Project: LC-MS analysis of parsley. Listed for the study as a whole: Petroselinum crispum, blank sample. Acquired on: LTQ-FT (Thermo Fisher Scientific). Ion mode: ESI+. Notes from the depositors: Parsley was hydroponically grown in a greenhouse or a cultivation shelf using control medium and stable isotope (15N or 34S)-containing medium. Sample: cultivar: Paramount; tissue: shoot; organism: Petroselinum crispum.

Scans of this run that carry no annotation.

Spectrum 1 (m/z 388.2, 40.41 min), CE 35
120.9 25
139.0 14
146.8 18
149.2 16
216.1 14
226.0 63
253.2 32
297.5 15
313.1 18
314.3 62
315.4 37
317.2 26
341.3 14
342.5 28
344.4 16
345.3 18
353.0 34
357.2 47
369.3 41
370.5 100
371.1 35
373.1 22

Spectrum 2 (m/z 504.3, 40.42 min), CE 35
177.1 4
221.1 2
265.0 3
309.1 2
371.2 3
415.3 3
459.2 100

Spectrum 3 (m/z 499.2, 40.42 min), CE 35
165.0 6
183.1 39
289.0 2
319.1 2
321.2 2
335.4 4
337.1 25
339.0 3
352.9 3
455.0 5
481.2 100

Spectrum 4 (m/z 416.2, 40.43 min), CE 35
216.2 4
335.0 100
352.8 31
381.1 7
397.3 2
398.6 15
399.3 50

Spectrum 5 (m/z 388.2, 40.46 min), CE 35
201.1 14
203.1 10
204.8 19
208.1 34
222.0 14
226.3 19
273.3 15
283.2 9
285.0 11
294.3 27
296.3 25
314.5 12
315.4 82
322.6 17
326.6 62
327.5 23
330.4 24
331.3 9
335.4 19
341.3 23
342.4 12
343.5 12
353.4 9
355.6 27
357.0 28
370.2 100
371.2 52
372.8 14
378.7 27
379.9 19
388.3 13

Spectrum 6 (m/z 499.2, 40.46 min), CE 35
165.0 5
182.9 30
319.1 3
335.2 3
337.2 14
369.1 2
395.2 2
418.6 4
425.3 2
437.1 3
441.0 6
445.2 2
455.3 7
473.8 2
481.3 100

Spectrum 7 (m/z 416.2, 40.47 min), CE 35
121.0 2
167.8 3
189.2 3
216.2 21
241.3 3
302.4 4
317.7 3
335.0 100
338.4 2
341.8 5
351.5 5
352.9 15
355.6 4
370.8 14
372.3 14
381.3 3
389.4 6
397.2 20
398.3 26
399.3 24
402.1 5

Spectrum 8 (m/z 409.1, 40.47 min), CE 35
391.1 100

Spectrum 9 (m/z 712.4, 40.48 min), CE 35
235.0 8
278.9 4
323.0 4
454.9 8
497.0 100
658.2 3
658.9 13

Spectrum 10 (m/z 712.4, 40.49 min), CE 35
235.0 7
279.0 4
323.0 4
455.1 8
497.1 100
623.2 2
658.2 3
659.0 13

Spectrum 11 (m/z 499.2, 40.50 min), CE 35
161.0 4
163.0 2
164.9 3
182.9 22
299.3 2
307.2 3
317.9 3
319.0 6
320.9 4
322.9 2
335.1 4
337.1 21
338.3 2
339.1 3
367.1 2
419.3 7
451.1 3
463.1 5
467.2 2
481.3 100
482.2 2

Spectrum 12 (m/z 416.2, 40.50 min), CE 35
335.0 100
352.8 29
398.2 7
399.2 16

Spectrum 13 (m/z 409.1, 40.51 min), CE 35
391.1 100

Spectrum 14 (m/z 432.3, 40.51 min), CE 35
270.2 4
341.1 3
415.1 100

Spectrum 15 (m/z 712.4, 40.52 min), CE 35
234.9 7
278.9 4
323.0 5
455.0 7
497.1 100
623.3 3
658.2 2
658.9 15

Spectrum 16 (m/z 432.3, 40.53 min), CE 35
341.2 4
415.2 100

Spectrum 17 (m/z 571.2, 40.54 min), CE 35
230.3 7
231.0 15
245.2 6
249.1 6
285.2 6
302.9 7
307.4 4
311.0 4
321.2 8
335.2 5
363.0 4
371.3 7
376.9 25
389.0 16
391.2 10
394.9 18
406.8 16
409.1 12
424.8 32
437.2 5
449.3 12
467.3 10
477.4 4
485.6 5
508.9 8
514.4 6
517.5 6
527.3 14
534.1 4
535.3 27
536.5 4
543.1 5
552.5 18
553.3 100
554.5 4
555.8 4

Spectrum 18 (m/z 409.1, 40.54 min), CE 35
391.1 100

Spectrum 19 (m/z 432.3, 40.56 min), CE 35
341.2 5
415.2 100

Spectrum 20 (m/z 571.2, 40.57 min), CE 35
231.0 14
237.2 10
249.0 11
266.9 4
283.4 4
287.2 4
320.5 6
322.7 7
334.1 4
341.1 7
359.0 12
366.9 5
371.2 7
377.0 25
389.3 13
390.9 11
395.1 15
398.2 5
406.7 20
409.2 15
424.8 22
431.4 5
441.2 8
442.8 7
449.3 10
487.2 4
505.1 7
513.4 13
517.1 16
525.1 6
527.3 11
535.0 32
552.5 12
553.3 100
554.6 8
555.6 4

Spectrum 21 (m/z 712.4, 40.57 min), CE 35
235.0 7
279.0 3
323.0 4
455.0 8
497.1 100
498.1 21
658.9 20
660.0 4

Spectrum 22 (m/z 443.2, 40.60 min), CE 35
147.0 16
205.1 100
221.2 6
277.2 3
279.3 6
297.2 56
424.7 3
425.3 38

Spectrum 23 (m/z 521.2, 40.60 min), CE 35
153.3 5
163.1 23
187.1 4
227.1 14
231.3 22
245.0 9
251.0 5
252.1 4
273.2 20
305.2 6
318.3 5
322.4 8
323.4 8
337.4 5
341.2 15
342.0 6
345.2 100
346.3 96
351.1 4
359.1 56
393.1 40
397.8 8
407.2 15
416.9 11
425.8 7
438.2 7
443.9 6
451.9 5
457.5 5
461.0 5
475.4 10
477.4 15
479.3 4
485.3 11
503.2 52
506.6 6

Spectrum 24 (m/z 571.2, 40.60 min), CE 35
162.0 5
206.1 5
228.7 8
231.0 14
302.0 7
305.0 5
335.2 6
355.0 5
356.1 7
359.0 10
376.6 12
377.2 16
389.1 14
391.0 13
394.6 22
395.3 7
407.1 18
409.2 9
415.2 6
424.7 22
441.1 13
449.3 10
481.3 10
483.5 10
489.5 10
490.2 5
509.3 7
511.1 6
518.3 5
525.2 12
527.1 21
534.7 5
535.4 21
540.2 6
553.1 100
561.8 10

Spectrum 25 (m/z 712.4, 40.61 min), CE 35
235.0 7
278.9 3
323.0 5
455.0 6
497.1 100
498.2 29
623.3 3
658.9 16
659.8 8

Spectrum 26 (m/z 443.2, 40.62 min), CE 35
147.0 17
205.0 100
221.1 5
277.2 3
279.2 6
296.5 4
297.2 51
425.3 36

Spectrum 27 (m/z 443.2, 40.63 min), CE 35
147.0 17
148.0 9
205.1 100
206.1 68
207.2 2
221.1 5
222.1 4
277.2 2
278.3 3
279.2 5
280.2 5
297.2 39
298.2 45
425.3 9
426.3 51

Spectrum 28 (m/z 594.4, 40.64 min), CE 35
541.0 3
577.2 100

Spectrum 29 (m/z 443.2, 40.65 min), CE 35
147.0 16
205.0 100
221.2 6
277.1 3
279.2 6
296.6 5
297.2 50
425.3 36

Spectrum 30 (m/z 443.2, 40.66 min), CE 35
147.0 17
148.0 5
205.1 100
206.1 36
221.1 6
222.2 3
277.2 3
279.2 5
280.3 3
297.2 47
298.2 24
425.4 24
426.3 27

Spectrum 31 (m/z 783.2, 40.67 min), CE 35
287.1 25
329.1 5
449.2 2
517.1 7
535.1 100
559.0 3
577.1 4
765.0 5

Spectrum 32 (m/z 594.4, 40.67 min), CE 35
541.2 3
577.2 100

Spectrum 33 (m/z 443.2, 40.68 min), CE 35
147.0 18
148.0 7
205.1 100
206.1 46
221.1 6
222.2 4
277.2 2
278.2 2
279.2 5
280.3 4
297.2 45
298.3 35
425.3 18
426.3 36

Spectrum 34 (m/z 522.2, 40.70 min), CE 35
153.0 6
162.9 7
181.0 100
193.2 5
231.1 7
245.2 4
247.2 4
274.2 5
283.3 4
288.3 4
292.8 6
306.9 10
315.0 4
325.0 43
333.2 19
334.8 4
340.5 6
342.5 19
343.2 13
346.3 10
347.5 6
359.8 4
365.2 6
391.2 4
393.3 6
394.2 8
395.4 5
407.1 47
416.7 5
444.3 4
461.4 6
478.5 6
479.1 7
495.2 11
504.1 25
505.1 10

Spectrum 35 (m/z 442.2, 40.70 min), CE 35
147.1 24
204.1 37
205.0 100
220.1 2
221.1 6
276.2 2
277.2 2
278.2 6
279.1 3
296.2 60
297.3 15
424.3 30
425.4 24

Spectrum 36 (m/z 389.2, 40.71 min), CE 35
112.9 13
171.2 5
179.1 9
180.9 4
188.9 27
198.9 9
203.1 5
209.2 39
219.1 12
227.0 31
231.4 19
239.2 4
245.4 6
254.4 37
257.3 33
259.0 4
270.9 4
285.3 15
287.1 6
301.2 11
304.1 18
311.1 7
313.1 15
316.5 6
327.0 54
328.8 29
343.2 86
354.0 7
357.1 43
360.5 16
361.4 16
371.2 100
372.5 28
375.8 5

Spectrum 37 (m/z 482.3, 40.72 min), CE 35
153.0 29
171.0 88
206.1 3
217.3 5
230.6 3
239.1 5
257.4 7
283.3 4
284.8 9
295.1 5
300.8 3
302.6 10
308.1 4
316.3 4
320.1 19
330.4 5
331.7 8
332.8 8
342.3 3
349.4 5
350.7 6
360.2 6
372.4 4
378.1 4
392.5 10
423.3 16
424.1 32
425.3 16
428.1 5
446.3 9
449.2 9
457.1 5
459.3 6
464.3 100
465.1 11
473.7 4

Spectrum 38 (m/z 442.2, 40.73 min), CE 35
147.0 24
204.1 38
205.0 100
220.1 2
221.1 8
276.2 3
277.2 3
278.2 5
279.2 3
296.3 58
297.3 17
424.3 34
425.3 28

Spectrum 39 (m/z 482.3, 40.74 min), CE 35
153.0 11
160.1 5
171.1 100
175.3 4
192.8 5
205.1 5
237.3 3
301.1 4
315.2 12
317.4 4
320.2 15
330.9 5
332.3 22
333.2 12
335.3 4
336.1 10
344.7 9
349.8 4
359.1 10
360.0 12
362.3 6
367.8 5
376.3 11
387.4 3
423.3 9
424.3 36
425.3 19
428.3 4
438.3 8
446.3 39
447.7 4
451.2 3
453.1 6
464.2 78
467.0 8
473.4 23

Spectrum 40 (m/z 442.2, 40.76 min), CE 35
147.1 21
204.1 40
205.1 100
220.1 3
221.2 6
276.2 2
278.2 5
279.3 2
296.2 57
297.2 13
424.3 30
425.4 21
